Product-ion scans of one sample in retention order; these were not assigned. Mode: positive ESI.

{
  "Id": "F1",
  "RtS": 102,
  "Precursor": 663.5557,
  "mz_array": [551.3087,607.3395,495.2406,552.2448,608.3401,496.2627,551.8037,626.8075,617.8157,453.9778,645.7011,647.0854,480.2139,336.1638,607.7954,449.1781,552.9320,645.3674,553.2402,629.0280,627.0853,497.2097,509.5846,601.0671,601.6559,626.4724,644.4413,555.2717],
  "intensity_array": [1.000,0.937,0.443,0.411,0.343,0.260,0.086,0.080,0.075,0.075,0.072,0.071,0.063,0.061,0.061,0.059,0.057,0.056,0.053,0.052,0.050,0.048,0.046,0.044,0.043,0.042,0.042,0.042]
}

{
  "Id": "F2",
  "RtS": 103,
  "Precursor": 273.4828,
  "mz_array": [144.0733,256.0946,255.0925,145.0435,143.0994,245.1253,256.9890,255.2260,228.0723,249.9061,220.9906,240.9594,159.0076,227.0447,231.9757,187.0904,231.0794,201.0839,189.1163,189.9282,212.8343,246.1776],
  "intensity_array": [1.000,0.360,0.181,0.132,0.111,0.051,0.039,0.035,0.027,0.026,0.022,0.022,0.022,0.020,0.018,0.016,0.015,0.013,0.012,0.011,0.011,0.011]
}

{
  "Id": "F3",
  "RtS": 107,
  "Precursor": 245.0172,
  "mz_array": [120.1029,217.0853,186.2345,215.0863,144.0063,199.2161,209.1583,201.1366,187.1017,203.0138,175.1363,225.0562,172.1473,173.0840,180.9280,231.0267,226.8558,183.1682,226.0345,216.0860,171.0220,185.1826,146.9378,183.9185,188.1188,200.1379,197.2094,225.7987],
  "intensity_array": [1.000,0.917,0.890,0.544,0.272,0.229,0.182,0.176,0.146,0.126,0.121,0.121,0.108,0.104,0.100,0.093,0.082,0.080,0.076,0.070,0.068,0.062,0.061,0.060,0.059,0.059,0.058,0.057]
}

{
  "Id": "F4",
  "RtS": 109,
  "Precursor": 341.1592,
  "mz_array": [279.1042,282.2674,285.1028,322.0997,322.9357,229.1117,281.0687,325.1346,297.1068,217.0844,239.1469,247.1731,123.1363,254.9011,334.6557,311.0846,313.8335,177.1958,265.2635,286.2420,324.1126,231.1465,203.0841,151.1692,296.2418,215.0844,335.3975,327.0615],
  "intensity_array": [1.000,0.927,0.762,0.661,0.633,0.615,0.614,0.504,0.501,0.446,0.433,0.427,0.406,0.403,0.346,0.344,0.343,0.312,0.308,0.307,0.304,0.299,0.297,0.294,0.285,0.282,0.274,0.269]
}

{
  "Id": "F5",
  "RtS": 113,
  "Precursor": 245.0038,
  "mz_array": [217.1075,186.2244,120.0659,215.0943,209.1109,219.9279,201.0320,185.1245,177.2093,135.0533,227.0968,225.0438,215.9928,199.1737,144.0228,130.9759,230.1785,203.0397,199.9594,226.8539,159.1064,152.9595,172.9560,235.0529,151.1146,171.0289,147.0508,228.0842],
  "intensity_array": [1.000,0.825,0.761,0.295,0.174,0.168,0.145,0.103,0.088,0.087,0.073,0.072,0.071,0.067,0.062,0.054,0.049,0.043,0.041,0.038,0.035,0.034,0.031,0.026,0.026,0.026,0.025,0.024]
}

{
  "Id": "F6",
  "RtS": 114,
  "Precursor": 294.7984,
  "mz_array": [277.2033,275.1111,181.0531,167.1307,253.2147,276.1548,249.0722,239.0124,259.1940,229.1264,221.1021,274.8515,255.7243,207.2281,208.1327,235.1129,163.0581,212.0201,187.1159,270.7408,165.1259,266.2416,222.1982,205.0843,147.0842,216.9818,213.1155,241.1470],
  "intensity_array": [1.000,0.688,0.224,0.215,0.213,0.212,0.178,0.165,0.162,0.140,0.140,0.134,0.131,0.125,0.124,0.121,0.118,0.115,0.114,0.112,0.106,0.103,0.094,0.085,0.076,0.076,0.074,0.072]
}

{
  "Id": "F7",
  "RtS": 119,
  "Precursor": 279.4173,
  "mz_array": [264.0706,261.1564,157.0556,208.0798,171.0746,245.1938,179.1228,148.9857,165.0819,208.9992,243.0461,181.0395,177.1862,133.0809,263.1628,235.1478,147.0875,262.2037,121.1284,207.1630,260.8684,159.0751,163.0306,207.8582,190.9851,137.0260,139.0992,167.9595],
  "intensity_array": [1.000,0.736,0.425,0.397,0.396,0.376,0.315,0.290,0.290,0.252,0.251,0.250,0.232,0.229,0.226,0.214,0.190,0.187,0.171,0.169,0.165,0.163,0.153,0.153,0.133,0.127,0.121,0.113]
}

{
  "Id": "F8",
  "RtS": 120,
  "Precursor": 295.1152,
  "mz_array": [277.1841,275.2174,137.0683,241.2799,218.8972,232.9934,279.1263,276.1661,252.9592,251.9820,268.0441,175.1487,254.0863,227.1499,217.0863,263.1148,215.1715,208.9783,245.1045,183.0319,234.8970,177.0877,133.0050,144.9905,125.0529,207.1469,278.0268,147.9971],
  "intensity_array": [1.000,0.414,0.291,0.195,0.167,0.159,0.154,0.139,0.138,0.112,0.109,0.105,0.102,0.098,0.098,0.096,0.091,0.089,0.087,0.084,0.080,0.080,0.077,0.075,0.072,0.071,0.066,0.066]
}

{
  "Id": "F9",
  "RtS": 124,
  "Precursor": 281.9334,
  "mz_array": [247.2135,265.1844,263.2040,245.1135,109.1386,107.1105,177.1879,121.1056,111.1464,149.0952,180.0714,191.0912,135.0887,163.2118,137.1130,151.1228,264.1989,205.1621,125.0855,165.0956,207.1858,153.1310,113.1402,114.0254,226.2725,212.1445,220.1569,209.1462],
  "intensity_array": [1.000,0.815,0.335,0.135,0.131,0.129,0.125,0.104,0.096,0.089,0.078,0.078,0.076,0.076,0.073,0.073,0.070,0.061,0.060,0.058,0.052,0.051,0.049,0.046,0.042,0.041,0.037,0.036]
}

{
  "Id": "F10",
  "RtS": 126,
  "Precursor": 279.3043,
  "mz_array": [264.0551,157.0644,208.0461,170.9995,209.1136,207.0757,177.0756,261.1216,259.1221,137.0777,149.0494,167.1102,241.1251,242.9791,263.2917,173.0957,170.0268,172.1990,159.0523,275.7093,135.0676,243.1441,260.0238,153.9642,169.0853,218.9652,117.1331,168.0229],
  "intensity_array": [1.000,0.585,0.518,0.350,0.302,0.279,0.256,0.242,0.215,0.214,0.205,0.184,0.180,0.159,0.156,0.155,0.151,0.146,0.143,0.143,0.138,0.133,0.132,0.127,0.119,0.106,0.102,0.096]
}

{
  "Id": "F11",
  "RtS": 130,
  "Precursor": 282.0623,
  "mz_array": [247.1983,265.1951,263.1806,135.1320,163.1365,245.1971,149.1583,165.1146,121.0718,170.0772,264.1420,248.2488,107.0822,177.0474,153.1057,125.0835,191.1699,213.1106,146.9320,262.3135,198.1698,241.0219,205.0230,156.1670,134.1377,266.2828,183.1312,189.1147],
  "intensity_array": [1.000,0.863,0.359,0.254,0.252,0.180,0.169,0.153,0.139,0.130,0.121,0.119,0.103,0.099,0.087,0.080,0.079,0.078,0.066,0.066,0.064,0.063,0.062,0.061,0.060,0.059,0.055,0.053]
}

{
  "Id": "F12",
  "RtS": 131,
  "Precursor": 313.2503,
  "mz_array": [257.1656,297.0157,279.1650,219.2070,123.1316,277.2873,109.0915,266.0720,253.9393,253.1718,295.2869,117.1055,133.0841,254.2457,125.1415,294.1501,135.0531,237.2512,146.9593,220.1158,220.9579,284.9915,271.1470,285.8657,239.1072,119.0842,294.8656,293.9762],
  "intensity_array": [1.000,0.559,0.531,0.511,0.439,0.382,0.377,0.345,0.335,0.312,0.269,0.267,0.248,0.234,0.212,0.202,0.193,0.192,0.173,0.167,0.167,0.165,0.161,0.161,0.155,0.152,0.152,0.141]
}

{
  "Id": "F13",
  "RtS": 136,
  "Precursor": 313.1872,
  "mz_array": [293.1467,295.0175,109.0624,177.1155,219.1805,257.1990,209.1159,123.1043,253.1399,165.0945,295.9007,296.2234,172.1449,103.1166,297.0549,148.9867,243.2216,199.0844,272.0502,253.9827,124.8657,153.9896,297.2410,240.1155,193.0218,220.9987,294.2186,267.0317],
  "intensity_array": [1.000,0.586,0.532,0.427,0.396,0.292,0.271,0.262,0.242,0.241,0.235,0.229,0.224,0.218,0.202,0.195,0.190,0.186,0.181,0.178,0.178,0.163,0.160,0.155,0.151,0.149,0.143,0.139]
}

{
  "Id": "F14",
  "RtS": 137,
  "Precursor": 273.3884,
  "mz_array": [144.0677,255.1456,256.0511,143.1615,256.2063,227.8593,177.1341,271.6976,257.1613,185.0180,172.1157,115.0844,226.9961,145.1543,202.9064,185.8969,213.0779,254.2696,144.9611,253.9411,187.0151,217.1204,244.7716,218.0219,203.1366,233.1469,228.1726,169.0922],
  "intensity_array": [1.000,0.399,0.334,0.166,0.102,0.098,0.036,0.036,0.032,0.026,0.025,0.024,0.024,0.023,0.023,0.022,0.022,0.022,0.021,0.021,0.020,0.018,0.018,0.018,0.017,0.016,0.016,0.015]
}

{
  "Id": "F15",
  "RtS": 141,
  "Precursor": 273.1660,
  "mz_array": [144.0844,256.0249,255.0876,143.0505,227.9257,145.1451,254.1179,210.9914,226.1079,220.9393,257.0013,215.0972,228.2398,253.1990,243.1086,245.0617,250.7983,229.9908,184.8727,189.0531,226.9204,161.1671,233.1782,171.0840,251.9897,127.0529,242.8343,243.3021],
  "intensity_array": [1.000,0.410,0.344,0.262,0.088,0.079,0.065,0.051,0.050,0.043,0.041,0.041,0.040,0.038,0.037,0.036,0.033,0.032,0.032,0.032,0.031,0.025,0.024,0.024,0.022,0.022,0.021,0.021]
}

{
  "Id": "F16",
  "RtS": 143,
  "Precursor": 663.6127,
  "mz_array": [551.2368,607.3469,608.3207,552.2556,495.1953,496.3258,643.9547,644.7657,495.4229,599.1064,598.7130,615.7101,553.3425,646.1407,215.1156,359.8967,614.5533,567.5223,630.3664,634.7405,533.1469,643.6782,599.5248,618.7295,551.6616,599.8149,628.0752,497.3674],
  "intensity_array": [1.000,0.982,0.399,0.333,0.276,0.101,0.096,0.062,0.058,0.057,0.055,0.055,0.053,0.046,0.046,0.046,0.045,0.044,0.044,0.043,0.041,0.041,0.040,0.040,0.039,0.038,0.038,0.037]
}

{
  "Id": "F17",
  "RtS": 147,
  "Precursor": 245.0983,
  "mz_array": [186.2148,120.1116,217.0801,215.1364,209.1119,201.0167,187.1419,199.0284,201.2186,216.0737,228.0845,226.0421,227.1304,135.1157,188.9767,173.1085,172.1779,171.0532,185.0813,223.2713,131.0217,149.1158,155.1158,133.8350,109.1464,189.1996,229.8966,197.0217],
  "intensity_array": [1.000,0.822,0.593,0.263,0.216,0.167,0.151,0.135,0.104,0.090,0.088,0.078,0.071,0.067,0.061,0.059,0.056,0.048,0.043,0.040,0.040,0.039,0.036,0.035,0.033,0.033,0.032,0.032]
}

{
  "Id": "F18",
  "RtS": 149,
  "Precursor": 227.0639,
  "mz_array": [183.0179,207.0365,209.1582,208.8764,180.9456,169.0583,199.0216,207.8424,189.1782,206.0529,161.0797,187.0215,135.0840,182.2093,201.8969,166.9594,197.0842,143.0528,223.1158,145.1153,165.9583,163.0166,113.0486],
  "intensity_array": [1.000,0.448,0.293,0.140,0.123,0.118,0.099,0.092,0.080,0.073,0.063,0.060,0.059,0.052,0.049,0.044,0.032,0.032,0.026,0.025,0.014,0.011,0.010]
}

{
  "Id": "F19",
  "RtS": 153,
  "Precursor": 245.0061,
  "mz_array": [120.0621,217.0677,201.0724,215.0352,209.0142,199.0565,225.1152,196.8402,161.1445,158.9922,200.0545,133.0629,217.2098,227.0834,188.0504,241.8030,189.0228,149.0842,228.1128,157.1158,226.0225,135.9902,119.1470,183.0220,216.0241,105.1139,216.2054,131.0857],
  "intensity_array": [1.000,0.902,0.504,0.375,0.290,0.280,0.229,0.165,0.158,0.150,0.149,0.144,0.138,0.114,0.112,0.111,0.107,0.092,0.091,0.090,0.082,0.082,0.081,0.078,0.072,0.069,0.061,0.057]
}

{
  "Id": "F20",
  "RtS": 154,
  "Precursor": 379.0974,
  "mz_array": [315.0813,361.2522,195.0804,334.1385,210.0779,362.2140,157.1089,361.0212,177.2094,333.0467,227.1494,341.8127,318.8693,357.8640,171.0994,314.0848,359.8377,223.1635,337.6931,332.0303,363.3998,253.2245,197.0754,145.0953,344.8967,317.2499,159.1237,337.2418],
  "intensity_array": [1.000,0.811,0.667,0.508,0.488,0.485,0.474,0.430,0.417,0.347,0.318,0.270,0.265,0.260,0.257,0.255,0.252,0.250,0.247,0.242,0.236,0.227,0.218,0.216,0.212,0.206,0.204,0.203]
}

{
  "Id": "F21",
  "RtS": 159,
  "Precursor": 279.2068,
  "mz_array": [157.0750,264.0404,243.2053,208.0086,177.1284,259.1602,209.0849,193.0793,181.0587,260.8997,263.2265,245.0887,200.9591,238.8969,153.1135,207.0556,171.0861,109.0932,149.0320,147.0356,159.1287,219.0399,221.0558,169.0522,108.0865,260.2215,261.1903,261.8815],
  "intensity_array": [1.000,0.932,0.479,0.384,0.328,0.314,0.238,0.232,0.216,0.214,0.205,0.189,0.169,0.162,0.155,0.151,0.137,0.125,0.123,0.120,0.114,0.114,0.113,0.109,0.104,0.102,0.099,0.092]
}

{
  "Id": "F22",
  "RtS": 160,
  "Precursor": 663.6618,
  "mz_array": [607.3369,551.2738,608.3094,552.3387,495.1646,497.2440,496.1588,645.6644,555.0532,645.9858,590.9962,618.9767,568.1552,421.9597,557.3342,615.5552,539.1495,601.0887,644.5881,599.9989,626.4602,496.3537,552.9464,606.2577,623.6471,495.2825,643.7501,644.0569],
  "intensity_array": [1.000,0.644,0.196,0.185,0.147,0.095,0.071,0.057,0.048,0.047,0.046,0.043,0.041,0.040,0.039,0.038,0.037,0.037,0.036,0.036,0.036,0.036,0.035,0.035,0.035,0.033,0.033,0.032]
}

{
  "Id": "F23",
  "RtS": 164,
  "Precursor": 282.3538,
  "mz_array": [247.2066,265.2447,149.1134,263.1242,163.0891,135.1121,245.1810,165.1363,177.1363,133.0771,151.1224,109.0770,191.1593,111.0919,248.2563,250.9921,227.0810,121.0824,266.0971,171.9282,139.0529,262.1726,181.0460,137.1060,179.2165,206.1467,112.1473,205.1249],
  "intensity_array": [1.000,0.917,0.235,0.201,0.179,0.133,0.129,0.121,0.110,0.095,0.091,0.083,0.075,0.066,0.061,0.060,0.060,0.059,0.057,0.051,0.051,0.049,0.049,0.048,0.045,0.042,0.042,0.041]
}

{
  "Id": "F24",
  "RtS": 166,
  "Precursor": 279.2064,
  "mz_array": [264.0493,157.1601,208.0230,121.1307,177.1051,168.1161,243.2037,123.1644,259.0956,171.0919,189.0951,191.0643,137.1207,201.0696,131.0844,209.0862,263.2101,150.9638,135.0108,163.0887,241.0614,219.1379,149.1766,257.0638,184.0218,115.0573,219.9704,158.1535],
  "intensity_array": [1.000,0.496,0.475,0.455,0.347,0.317,0.313,0.308,0.300,0.287,0.275,0.272,0.266,0.248,0.233,0.226,0.226,0.208,0.204,0.194,0.191,0.184,0.184,0.182,0.180,0.175,0.170,0.168]
}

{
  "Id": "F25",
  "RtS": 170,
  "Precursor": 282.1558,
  "mz_array": [247.2137,265.1538,263.2072,177.0945,149.1400,265.3257,121.0958,135.1274,163.1405,245.1217,226.1554,107.0730,153.0432,150.0887,262.1238,180.9589,151.1370,128.1217,165.1098,109.1434,195.1671,184.0974,179.0219,238.1119,222.9807,114.0545,133.0285,168.0814],
  "intensity_array": [1.000,0.583,0.203,0.199,0.153,0.152,0.140,0.139,0.115,0.105,0.083,0.080,0.074,0.074,0.071,0.069,0.065,0.064,0.061,0.058,0.054,0.052,0.050,0.050,0.047,0.046,0.046,0.040]
}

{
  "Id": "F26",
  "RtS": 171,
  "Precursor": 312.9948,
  "mz_array": [295.2077,237.2075,145.0547,253.9576,225.0542,190.9361,296.1714,309.9180,247.9281,109.1177,257.2280,249.0317,187.2404,284.1782,123.0550,297.1048,151.0790,238.1782,277.1549,167.0531,275.0706,188.9413,266.0845,209.0530,170.9282,220.1639,251.0844,111.9596],
  "intensity_array": [1.000,0.752,0.608,0.474,0.389,0.383,0.351,0.317,0.307,0.306,0.299,0.294,0.291,0.290,0.263,0.262,0.257,0.247,0.242,0.239,0.215,0.196,0.190,0.189,0.185,0.170,0.168,0.167]
}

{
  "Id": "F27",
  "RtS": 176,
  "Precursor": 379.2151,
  "mz_array": [334.1043,361.2073,359.7306,335.9847,171.2013,345.1497,314.0957,362.0692,251.1401,242.2365,250.0824,213.2406,279.1782,356.3943,291.1155,293.2346,159.0557,295.1415,309.1156,145.1752,195.1061,196.0841,324.2094,292.0842,307.0773,332.9014,253.1156,357.7083],
  "intensity_array": [1.000,0.850,0.775,0.499,0.363,0.357,0.316,0.312,0.303,0.293,0.293,0.284,0.280,0.274,0.268,0.260,0.255,0.255,0.236,0.225,0.218,0.216,0.211,0.209,0.205,0.180,0.177,0.168]
}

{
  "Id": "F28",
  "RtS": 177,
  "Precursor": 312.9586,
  "mz_array": [219.0700,295.1691,296.1953,257.1962,109.1129,134.0252,154.0216,111.0993,251.9346,253.9690,295.9933,293.0543,144.9634,249.0589,293.2151,171.1730,269.9202,237.2101,266.9741,311.1469,162.9880,185.0218,153.0531,122.9282,179.9296,134.9706,293.8624,119.0634],
  "intensity_array": [1.000,0.973,0.786,0.591,0.576,0.522,0.520,0.513,0.501,0.468,0.467,0.426,0.399,0.399,0.396,0.382,0.379,0.350,0.328,0.328,0.322,0.320,0.303,0.302,0.281,0.269,0.268,0.257]
}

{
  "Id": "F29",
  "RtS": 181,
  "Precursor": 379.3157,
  "mz_array": [334.1793,359.9250,318.1068,362.2507,361.9267,253.0749,194.9823,334.8330,215.1466,212.2123,333.8917,320.2406,157.0969,361.0266,251.0794,133.0356,219.8969,195.1368,343.3965,284.1730,196.0450,360.3203,376.8356,214.1780,363.2653,127.9342,271.7406,280.1158],
  "intensity_array": [1.000,0.830,0.611,0.511,0.504,0.503,0.482,0.464,0.364,0.338,0.316,0.281,0.269,0.246,0.233,0.230,0.225,0.224,0.224,0.221,0.218,0.204,0.200,0.198,0.195,0.186,0.182,0.174]
}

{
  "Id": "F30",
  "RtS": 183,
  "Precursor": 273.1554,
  "mz_array": [144.0534,256.0933,255.0923,143.0805,253.9392,145.0581,159.0446,227.1350,251.0029,253.0020,161.0965,226.1469,202.9663,231.9144,235.2289,244.9351,147.0514,165.9715,244.0374,153.0532,227.9204,229.0367,182.9578,233.7364,214.2434,230.0720,156.9283,187.9279],
  "intensity_array": [1.000,0.398,0.284,0.182,0.084,0.056,0.055,0.046,0.043,0.039,0.036,0.033,0.032,0.027,0.027,0.026,0.026,0.024,0.023,0.023,0.022,0.022,0.021,0.019,0.019,0.018,0.018,0.017]
}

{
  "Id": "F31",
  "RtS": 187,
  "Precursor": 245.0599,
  "mz_array": [120.0879,217.0857,187.1934,119.0452,201.0669,225.0279,221.0030,226.9865,198.1428,189.1440,199.0587,197.0911,147.0416,215.0695,163.1156,159.0717,226.0183,199.9907,209.1243,170.9906,234.9481,227.9308,228.1362,173.1028,231.2426,215.9908,185.0836,142.9904],
  "intensity_array": [1.000,0.634,0.324,0.192,0.186,0.183,0.177,0.119,0.106,0.106,0.097,0.089,0.088,0.083,0.075,0.074,0.073,0.070,0.065,0.063,0.061,0.060,0.057,0.056,0.050,0.047,0.043,0.042]
}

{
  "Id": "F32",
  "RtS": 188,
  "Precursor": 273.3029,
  "mz_array": [144.0418,255.0940,256.0600,143.0262,145.0446,257.1758,245.0478,185.1731,203.0366,244.1788,226.9374,227.8914,161.1017,231.0312,271.2966,209.9906,237.0531,189.2437,190.0526,196.0530,220.9907,250.7807,261.9502,159.0988,235.1375,161.9286,203.2202,254.2092],
  "intensity_array": [1.000,0.367,0.310,0.123,0.051,0.047,0.047,0.036,0.034,0.026,0.026,0.023,0.022,0.022,0.022,0.019,0.018,0.017,0.016,0.016,0.016,0.016,0.015,0.014,0.014,0.012,0.012,0.012]
}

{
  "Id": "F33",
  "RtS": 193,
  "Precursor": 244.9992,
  "mz_array": [186.1790,120.0950,217.0812,225.1410,215.1077,187.1196,209.0903,144.0313,172.1136,185.1585,199.0933,201.1390,197.1456,147.1610,159.1075,233.0217,133.1782,227.0116,149.0844,152.0219,202.1466,143.1155,199.8963,161.1158,203.0820,227.2659,228.2402,157.0533],
  "intensity_array": [1.000,0.712,0.631,0.337,0.184,0.151,0.142,0.140,0.137,0.134,0.122,0.083,0.068,0.068,0.065,0.065,0.059,0.058,0.056,0.052,0.050,0.048,0.044,0.043,0.041,0.039,0.039,0.036]
}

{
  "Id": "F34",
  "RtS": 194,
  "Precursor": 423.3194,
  "mz_array": [362.1091,404.1180,377.8553,378.9913,415.9103,404.6995,405.3578,380.7413,378.6969,392.0530,400.9680,363.9971,286.1156,394.9281,201.0532,358.9281,405.9171,239.0947,259.0527,410.2165,360.1074,403.8417,381.1092,406.1413,202.9594,376.2759,383.8705,380.1799],
  "intensity_array": [1.000,0.742,0.699,0.633,0.604,0.599,0.536,0.454,0.435,0.420,0.391,0.390,0.363,0.357,0.356,0.354,0.342,0.342,0.339,0.332,0.332,0.320,0.315,0.307,0.302,0.300,0.287,0.287]
}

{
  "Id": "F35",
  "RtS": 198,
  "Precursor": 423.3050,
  "mz_array": [404.0335,405.2888,380.0838,405.8135,363.0258,401.8148,407.0246,284.2723,239.0609,407.1910,402.1815,379.0913,364.0398,359.0206,403.4251,353.8343,380.7541,224.0218,402.8982,307.9286,308.9282,348.9541,407.4074,387.0843,261.1927,344.0270,189.0219,288.9503],
  "intensity_array": [1.000,0.592,0.584,0.523,0.497,0.483,0.473,0.464,0.421,0.393,0.388,0.368,0.365,0.338,0.316,0.298,0.287,0.280,0.280,0.266,0.257,0.250,0.247,0.243,0.231,0.229,0.222,0.217]
}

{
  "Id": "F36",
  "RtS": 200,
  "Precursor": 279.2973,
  "mz_array": [264.0270,208.0355,157.0803,177.1011,171.1746,263.1227,170.0887,195.1244,261.0381,259.0872,163.0222,159.0656,209.1273,145.1040,186.9772,191.0643,178.9681,171.9697,149.1321,249.0275,276.3346,124.0530,206.9964,164.8717,170.9462,167.0038,241.0922,107.1252],
  "intensity_array": [1.000,0.707,0.584,0.359,0.287,0.238,0.221,0.221,0.216,0.209,0.209,0.200,0.173,0.157,0.150,0.136,0.132,0.130,0.123,0.118,0.117,0.114,0.114,0.114,0.114,0.112,0.111,0.110]
}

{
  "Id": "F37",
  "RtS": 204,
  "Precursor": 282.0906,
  "mz_array": [265.2255,247.1750,163.1114,263.0598,245.1715,135.1072,191.1837,264.1133,149.0878,181.0906,109.0866,111.0559,197.1430,263.2076,107.0844,123.0787,207.1586,121.0610,156.0663,226.1976,137.1004,128.1044,223.0636,212.2073,212.9866,114.1315,262.2440,200.0812],
  "intensity_array": [1.000,0.913,0.302,0.287,0.204,0.190,0.185,0.171,0.169,0.153,0.133,0.124,0.123,0.119,0.106,0.104,0.095,0.087,0.085,0.081,0.078,0.075,0.075,0.073,0.071,0.071,0.063,0.063]
}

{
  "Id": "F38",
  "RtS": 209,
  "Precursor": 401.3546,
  "mz_array": [133.0708,145.0432,357.1751,313.1158,295.1305,177.0735,251.0836,195.0464,189.0449,207.1207,147.0654,215.1158,383.1849,239.0421,131.0314,163.0462,339.1521,377.4541,196.0264,269.1100,134.0810,221.0739,288.1213,164.0823,170.8696,216.0532,207.9996,341.0204],
  "intensity_array": [1.000,0.623,0.552,0.448,0.445,0.383,0.360,0.328,0.302,0.292,0.250,0.205,0.204,0.151,0.130,0.115,0.092,0.091,0.087,0.086,0.081,0.068,0.060,0.059,0.058,0.057,0.056,0.052]
}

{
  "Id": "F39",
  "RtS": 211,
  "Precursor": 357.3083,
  "mz_array": [133.0655,145.0239,251.0513,177.0125,269.0396,339.2947,189.0005,195.0586,338.9981,313.1844,151.0486,163.1050,133.9656,206.9890,295.0643,314.2465,341.1453,215.0227,340.8332,134.1148,109.0624,333.7365,251.2551,187.1081,265.1154,271.8659,335.0988,127.0511],
  "intensity_array": [1.000,0.521,0.412,0.396,0.294,0.222,0.200,0.193,0.168,0.157,0.137,0.121,0.119,0.111,0.105,0.104,0.086,0.085,0.072,0.070,0.069,0.065,0.061,0.060,0.059,0.059,0.055,0.055]
}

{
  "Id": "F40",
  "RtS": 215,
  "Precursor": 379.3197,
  "mz_array": [334.1388,252.0837,360.9629,213.1220,250.0068,335.0375,195.0727,360.0172,220.0531,314.7718,223.9909,311.1490,338.8827,243.1364,299.9162,253.1879,294.2538,315.0475,313.0532,358.0281,287.1805,229.2410,171.0241,297.2720,197.8969,366.0356,293.2091,210.1367],
  "intensity_array": [1.000,0.662,0.490,0.411,0.390,0.347,0.340,0.330,0.326,0.301,0.291,0.288,0.276,0.272,0.271,0.263,0.244,0.244,0.235,0.233,0.229,0.227,0.218,0.218,0.217,0.200,0.199,0.189]
}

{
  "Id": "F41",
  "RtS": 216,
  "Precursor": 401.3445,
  "mz_array": [133.0781,313.1375,357.1640,177.0799,145.0600,251.1316,189.0215,195.0731,295.1311,207.0753,239.1049,215.0756,339.1278,171.0771,134.0813,147.0631,383.1385,358.0894,151.0793,221.0859,296.0972,233.0961,377.1350,269.0311,314.1187,131.0377,127.0878,146.0663],
  "intensity_array": [1.000,0.621,0.588,0.580,0.563,0.536,0.463,0.404,0.394,0.351,0.260,0.197,0.171,0.151,0.117,0.113,0.101,0.089,0.081,0.081,0.074,0.064,0.058,0.058,0.057,0.054,0.052,0.046]
}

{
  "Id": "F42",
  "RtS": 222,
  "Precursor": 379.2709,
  "mz_array": [348.1355,350.9280,361.1351,251.1179,332.0425,172.1469,198.1471,247.7411,360.9420,261.1467,360.0300,341.1851,308.1647,159.0596,291.1190,293.2336,362.0057,203.9594,194.9590,304.0219,318.1201,225.9891,335.1578,358.6518,336.9281,262.0219,252.1111,366.8657],
  "intensity_array": [1.000,0.954,0.889,0.709,0.692,0.620,0.604,0.570,0.518,0.508,0.494,0.478,0.454,0.450,0.446,0.431,0.430,0.425,0.423,0.423,0.409,0.404,0.403,0.377,0.374,0.372,0.359,0.349]
}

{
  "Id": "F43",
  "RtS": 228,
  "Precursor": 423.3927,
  "mz_array": [379.1005,362.0664,333.0515,158.0530,406.1634,335.0280,364.9208,315.1157,170.8027,363.0201,257.0531,241.3031,335.8777,365.1845,351.9592,401.2406,380.1956,234.9906,413.2724,199.0524,386.0216,313.3036,393.0534,282.9907,299.2411,403.9905,402.9555,387.0859],
  "intensity_array": [1.000,0.343,0.214,0.210,0.164,0.151,0.151,0.140,0.132,0.119,0.117,0.113,0.108,0.104,0.097,0.097,0.091,0.090,0.083,0.080,0.079,0.079,0.076,0.071,0.067,0.067,0.063,0.059]
}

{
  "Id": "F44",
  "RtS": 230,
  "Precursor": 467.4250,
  "mz_array": [423.1628,447.2334,448.2368,405.0553,334.0891,449.1600,335.1412,362.1331,292.3344,457.9926,379.1638,445.2406,354.1977,416.7721,432.0378,406.0591,420.9692,450.1053,422.0007,317.1697,424.2774,442.6780,434.9631,451.2240,430.9156,283.1788,405.2090,273.0037],
  "intensity_array": [1.000,0.778,0.356,0.263,0.232,0.223,0.140,0.138,0.118,0.114,0.112,0.107,0.102,0.097,0.095,0.089,0.088,0.083,0.081,0.080,0.078,0.077,0.075,0.073,0.071,0.067,0.064,0.061]
}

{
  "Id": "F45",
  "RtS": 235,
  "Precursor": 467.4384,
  "mz_array": [423.1680,448.1698,424.1336,290.9912,379.1156,447.0847,257.2039,335.1470,259.0252,361.0224,349.0220,281.1157,261.1708,227.9595,444.2408,408.1465,273.1467,447.9152,420.8657,217.1776,317.2435,440.9593,404.9590,243.2416,317.0217,432.0844,405.1642,445.5215],
  "intensity_array": [1.000,0.334,0.182,0.175,0.149,0.149,0.126,0.118,0.106,0.099,0.098,0.086,0.079,0.077,0.075,0.071,0.063,0.060,0.056,0.056,0.052,0.047,0.041,0.039,0.034,0.033,0.030,0.028]
}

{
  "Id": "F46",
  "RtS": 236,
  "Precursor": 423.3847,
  "mz_array": [385.8837,379.2686,393.9910,412.4629,294.8435,414.1791,361.0532,358.0224,405.4184,361.9624,378.9630,310.0444,350.0845,326.2423,332.1783,344.7726,335.0323,403.2576,293.1471,311.9287,157.0531,285.2095,238.1156,214.9278,406.0842,405.1153,403.9669,316.9499],
  "intensity_array": [1.000,0.570,0.324,0.300,0.285,0.282,0.279,0.273,0.224,0.217,0.213,0.196,0.196,0.196,0.188,0.177,0.169,0.168,0.167,0.164,0.163,0.145,0.145,0.135,0.134,0.130,0.117,0.116]
}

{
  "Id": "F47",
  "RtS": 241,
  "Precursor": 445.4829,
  "mz_array": [133.0837,401.1527,357.1903,145.1036,251.1058,177.0578,295.1035,239.1235,189.0387,339.1061,215.1266,358.1356,402.1874,383.1269,207.0125,427.2259,283.1411,195.0928,313.1005,269.1110,221.0094,163.0438,171.0473,340.0803,135.0364,327.2317,296.2299,303.0698],
  "intensity_array": [1.000,0.917,0.812,0.700,0.694,0.673,0.644,0.599,0.577,0.545,0.475,0.285,0.248,0.246,0.237,0.228,0.200,0.198,0.185,0.120,0.118,0.116,0.111,0.088,0.088,0.082,0.075,0.069]
}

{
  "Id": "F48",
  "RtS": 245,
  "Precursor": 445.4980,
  "mz_array": [133.0840,401.1622,177.0703,189.0143,239.0844,251.1467,145.0379,357.1766,339.1664,215.0784,195.0183,295.1214,249.1156,171.0797,190.0348,178.0844,163.0648,361.7459,221.0502,383.1607,428.1448,426.1461,265.1083,130.9736,408.1338,269.1042,427.2123,240.0592],
  "intensity_array": [1.000,0.655,0.623,0.538,0.535,0.513,0.416,0.392,0.373,0.356,0.294,0.215,0.135,0.107,0.105,0.099,0.093,0.092,0.083,0.083,0.080,0.079,0.079,0.073,0.073,0.069,0.067,0.062]
}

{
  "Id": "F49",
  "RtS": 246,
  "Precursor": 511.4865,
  "mz_array": [491.2340,467.1922,490.2458,492.2332,489.2211,423.1758,405.1931,449.2973,493.2152,361.2169,379.1987,468.2353,450.2076,498.1469,335.1413,331.1154,509.2085,227.7411,501.0529,296.1512,436.2191,257.0040,424.2599,478.7139,264.0605,424.0804,492.6680,301.1152],
  "intensity_array": [1.000,0.752,0.559,0.437,0.411,0.299,0.182,0.151,0.112,0.101,0.094,0.089,0.084,0.055,0.049,0.043,0.042,0.040,0.038,0.034,0.033,0.031,0.029,0.029,0.028,0.027,0.025,0.025]
}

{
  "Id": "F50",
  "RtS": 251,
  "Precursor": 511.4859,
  "mz_array": [467.1825,335.2093,469.4314,405.2390,301.2720,469.1143,349.2093,361.1012,493.0914,213.1781,215.0848,449.1286,317.2396,406.1761,449.3423,423.0519,486.0524,379.1455,465.3326],
  "intensity_array": [1.000,0.144,0.117,0.113,0.106,0.103,0.095,0.088,0.087,0.082,0.063,0.044,0.035,0.027,0.026,0.025,0.019,0.019,0.015]
}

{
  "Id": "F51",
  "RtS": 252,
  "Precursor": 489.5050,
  "mz_array": [445.2237,177.0791,251.1078,215.0430,239.1008,295.1880,401.1024,339.0412,145.0888,283.0994,471.2784,189.0872,383.1710,427.2128,171.0934,446.2815,207.0734,309.1580,174.9089,384.1724,357.2012,195.0406,327.1290,401.3612,221.1005,296.1663,233.0530,402.2224],
  "intensity_array": [1.000,0.908,0.704,0.612,0.604,0.524,0.462,0.438,0.411,0.404,0.360,0.347,0.287,0.274,0.269,0.248,0.244,0.195,0.186,0.171,0.163,0.153,0.150,0.133,0.124,0.123,0.112,0.101]
}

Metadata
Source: Fungi
Mass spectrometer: amaZon X
Study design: Crude extracts of many fungal strains isolated from plant root endosphere were profiled by UPLC-ESI-MS/MS for chemotaxonomy. Each run is a different strain in pure culture.
Preparation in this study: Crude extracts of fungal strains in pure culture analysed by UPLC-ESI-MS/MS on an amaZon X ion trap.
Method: UPLC-ESI-MS/MS, amaZon X
Setting: root endosphere isolate
Material: crude extract of pure fungal culture
Project: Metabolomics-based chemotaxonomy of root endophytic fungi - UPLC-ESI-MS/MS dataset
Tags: Endophytes, Fungi
